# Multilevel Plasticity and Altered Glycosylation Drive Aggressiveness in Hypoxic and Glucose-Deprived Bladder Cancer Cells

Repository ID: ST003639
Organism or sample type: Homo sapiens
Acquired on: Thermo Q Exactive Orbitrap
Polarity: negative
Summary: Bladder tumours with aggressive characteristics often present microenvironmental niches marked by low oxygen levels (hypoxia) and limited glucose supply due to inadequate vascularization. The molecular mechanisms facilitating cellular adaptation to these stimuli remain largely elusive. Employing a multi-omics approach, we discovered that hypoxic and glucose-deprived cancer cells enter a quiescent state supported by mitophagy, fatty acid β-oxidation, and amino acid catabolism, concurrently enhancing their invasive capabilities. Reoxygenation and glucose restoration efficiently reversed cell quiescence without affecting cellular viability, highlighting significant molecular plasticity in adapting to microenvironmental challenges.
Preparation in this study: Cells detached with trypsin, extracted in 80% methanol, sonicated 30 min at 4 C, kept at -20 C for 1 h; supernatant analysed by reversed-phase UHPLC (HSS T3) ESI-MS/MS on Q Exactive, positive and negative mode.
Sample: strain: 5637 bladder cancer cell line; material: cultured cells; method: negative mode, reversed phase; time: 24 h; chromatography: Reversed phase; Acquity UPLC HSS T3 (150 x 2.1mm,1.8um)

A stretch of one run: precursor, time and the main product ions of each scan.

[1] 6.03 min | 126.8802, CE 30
74.9057:57 126.8802:999

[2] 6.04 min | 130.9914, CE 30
61.9872:999 85.0649:10 102.9877:27

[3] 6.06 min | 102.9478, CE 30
59.0123:221 61.9872:140 74.9928:188 87.9241:999

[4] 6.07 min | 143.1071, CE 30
53.1790:51 70.7627:60 75.0071:64 78.1884:64 78.4089:64 79.9562:999 92.6287:71 94.3117:60 111.3918:61 136.3686:60 143.1069:922

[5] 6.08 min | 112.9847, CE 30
61.9871:10 68.9946:999 112.9846:34

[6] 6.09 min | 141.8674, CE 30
52.9287:40 99.9247:156 111.1177:38 123.9011:302 141.8675:999

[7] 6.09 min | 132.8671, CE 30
61.9870:20 63.9912:17 68.9947:101 112.9846:24 132.8672:999

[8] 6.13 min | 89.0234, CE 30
52.8594:20 59.0125:22 63.1541:18 72.6445:19 89.0234:999

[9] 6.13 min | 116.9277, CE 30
59.0127:23 66.0084:81 73.0282:29 99.9248:266 100.9251:21 116.9277:999

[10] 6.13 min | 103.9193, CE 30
61.3258:32 61.9871:42 87.9241:59 89.2433:26 101.6396:23 103.9192:999

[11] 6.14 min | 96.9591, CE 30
78.9578:188 79.9561:56 96.9591:999

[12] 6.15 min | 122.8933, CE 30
78.9970:102 79.1024:90 87.9242:230 95.0127:243 122.8936:999

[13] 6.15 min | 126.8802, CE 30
70.9936:56 124.8550:70 126.8804:999

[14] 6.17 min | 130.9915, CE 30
61.9871:999 102.9880:27

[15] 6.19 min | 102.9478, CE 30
56.9545:125 57.0335:113 59.0126:197 59.0781:115 87.9242:999

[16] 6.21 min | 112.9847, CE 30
61.9872:16 68.9945:999 112.9848:22

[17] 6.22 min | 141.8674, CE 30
92.8923:32 99.9247:74 123.9013:248 141.8675:999

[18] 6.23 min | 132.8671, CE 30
61.9870:20 68.9946:110 112.9849:27 132.8671:999

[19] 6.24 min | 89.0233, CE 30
64.2932:19 71.0128:18 81.6440:22 89.0233:999

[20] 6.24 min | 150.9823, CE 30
61.9870:123 63.0020:436 77.0649:25 94.9919:25 103.9194:53 104.9268:32 106.9489:24 106.9561:37 106.9921:999 108.0202:28 122.9512:99 136.0160:503

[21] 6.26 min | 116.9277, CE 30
59.0126:11 61.0201:10 66.0085:65 73.0282:47 99.9247:255 116.9276:999

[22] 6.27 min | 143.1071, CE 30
55.4182:47 56.0546:49 57.1260:45 79.9562:995 80.4652:52 84.7335:53 108.6678:69 112.5454:65 140.3511:63 143.1071:999

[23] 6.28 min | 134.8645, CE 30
90.9234:26 91.9217:13 134.8647:999

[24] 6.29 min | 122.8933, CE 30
62.8910:83 78.9973:100 87.9243:170 122.8935:999

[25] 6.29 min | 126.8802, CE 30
50.9676:42 54.5836:48 59.4825:44 126.8802:999

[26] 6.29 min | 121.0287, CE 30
61.9872:46 93.0333:189 121.0287:999

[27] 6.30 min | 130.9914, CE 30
61.9871:999 102.9878:27 130.9923:11

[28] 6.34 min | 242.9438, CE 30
61.9871:201 102.9480:100 103.9196:88 104.9197:81 118.9652:156 146.9378:73 146.9605:999 149.9127:55 150.9141:47 152.9116:108 158.0592:47 165.0838:67 174.9559:645 234.1461:48

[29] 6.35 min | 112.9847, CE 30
68.9946:999 112.9851:22

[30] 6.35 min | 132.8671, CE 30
55.9562:9 61.9871:17 63.9909:15 68.0974:10 68.9945:80 112.9845:24 115.0026:16 132.8671:999

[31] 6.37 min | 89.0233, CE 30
50.2443:23 58.9612:24 63.7319:21 64.2189:23 89.0233:999

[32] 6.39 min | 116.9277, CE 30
59.0126:17 66.0085:57 71.0488:12 73.0282:22 90.0087:23 99.9248:231 100.9250:13 116.9277:999

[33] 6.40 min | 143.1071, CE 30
79.9561:883 115.0297:59 137.9864:58 143.1071:999

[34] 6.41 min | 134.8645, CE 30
60.0113:9 65.0105:9 77.0383:9 90.9235:22 91.9221:25 123.0292:10 134.8647:999

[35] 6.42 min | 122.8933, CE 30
61.9869:109 72.0586:95 87.9243:146 98.0142:101 109.0318:104 122.8933:999

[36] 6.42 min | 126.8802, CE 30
64.0262:45 106.0932:69 126.8802:999

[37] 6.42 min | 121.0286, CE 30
59.6010:33 61.9871:56 71.3380:33 78.7116:31 93.0334:191 119.3289:32 121.0288:999

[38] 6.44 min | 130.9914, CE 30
61.9871:999 102.9875:31

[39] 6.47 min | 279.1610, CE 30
61.9509:162 104.9583:204 107.0856:901 116.9855:283 148.9671:251 151.0757:850 165.0933:335 178.1007:357 193.0861:332 207.1392:479 264.2546:226 265.0925:242 279.1631:999

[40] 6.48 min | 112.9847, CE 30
68.9946:999 112.9846:32

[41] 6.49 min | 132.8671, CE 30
61.9870:22 68.9944:84 112.9848:43 115.0028:21 132.8672:999

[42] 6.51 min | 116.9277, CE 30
59.0124:18 60.9497:9 66.0085:67 69.1004:8 73.0283:28 90.0085:13 98.9030:11 99.9249:289 116.9276:999

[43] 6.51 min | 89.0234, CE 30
59.0126:28 71.9028:25 87.0074:31 89.0234:999

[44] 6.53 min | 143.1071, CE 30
69.7136:56 79.9563:939 143.1073:999

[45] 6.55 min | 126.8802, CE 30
83.0491:64 126.8803:999

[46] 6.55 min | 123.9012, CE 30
87.9242:999 100.8745:164 105.9353:330 123.9012:823

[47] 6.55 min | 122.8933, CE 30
87.9242:197 94.9794:118 122.8933:999

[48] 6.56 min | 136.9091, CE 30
57.0078:24 84.0933:34 87.8611:28 92.9190:999 93.0333:240 93.9189:32 108.0209:105

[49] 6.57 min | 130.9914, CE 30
61.9872:999 102.9878:29 130.9917:10

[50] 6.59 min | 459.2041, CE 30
66.9457:524 72.9491:471 90.9201:527 117.8984:589 165.0994:999 247.2657:770 432.0160:998

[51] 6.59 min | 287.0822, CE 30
61.9871:32 90.9701:31 118.9656:300 146.9610:250 157.1227:376 165.1024:64 172.9770:60 239.8688:31 255.0577:64 257.0712:472 259.0872:382 271.0512:66 287.0823:999

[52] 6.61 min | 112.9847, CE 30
68.9946:999 112.9846:33

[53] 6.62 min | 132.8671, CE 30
57.9248:9 61.9871:11 63.9912:10 68.8956:9 68.9945:135 104.9853:10 112.9846:40 115.0034:12 132.8670:999

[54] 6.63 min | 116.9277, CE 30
59.0126:14 66.0085:85 71.0491:16 73.0281:53 99.9248:273 100.9255:12 101.9427:11 116.9276:999

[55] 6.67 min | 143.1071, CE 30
56.8892:40 71.9779:53 72.0458:49 73.8855:49 79.9561:999 109.0590:54 125.9002:68 132.9804:68 143.1073:913

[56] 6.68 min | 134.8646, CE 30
90.9236:18 91.9224:12 134.8647:999

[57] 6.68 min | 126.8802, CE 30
70.9198:53 83.0491:85 126.8803:999

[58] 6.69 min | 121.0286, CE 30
61.9871:63 93.0334:165 118.0258:34 121.0286:999

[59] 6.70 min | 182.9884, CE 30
57.9745:92 61.9870:29 68.9946:590 83.0239:21 94.9161:88 112.9847:999 138.9064:43 165.0929:10

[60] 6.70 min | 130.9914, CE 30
61.9871:999 102.9878:22 130.9918:21

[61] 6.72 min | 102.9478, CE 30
51.8205:89 52.2778:80 54.7768:94 71.5845:114 87.9242:999 89.0703:97 97.5917:93

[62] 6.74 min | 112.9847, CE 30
68.9946:999 112.9848:37

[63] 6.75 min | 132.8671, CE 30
61.9869:15 63.9913:10 68.9945:110 112.9846:49 132.8672:999
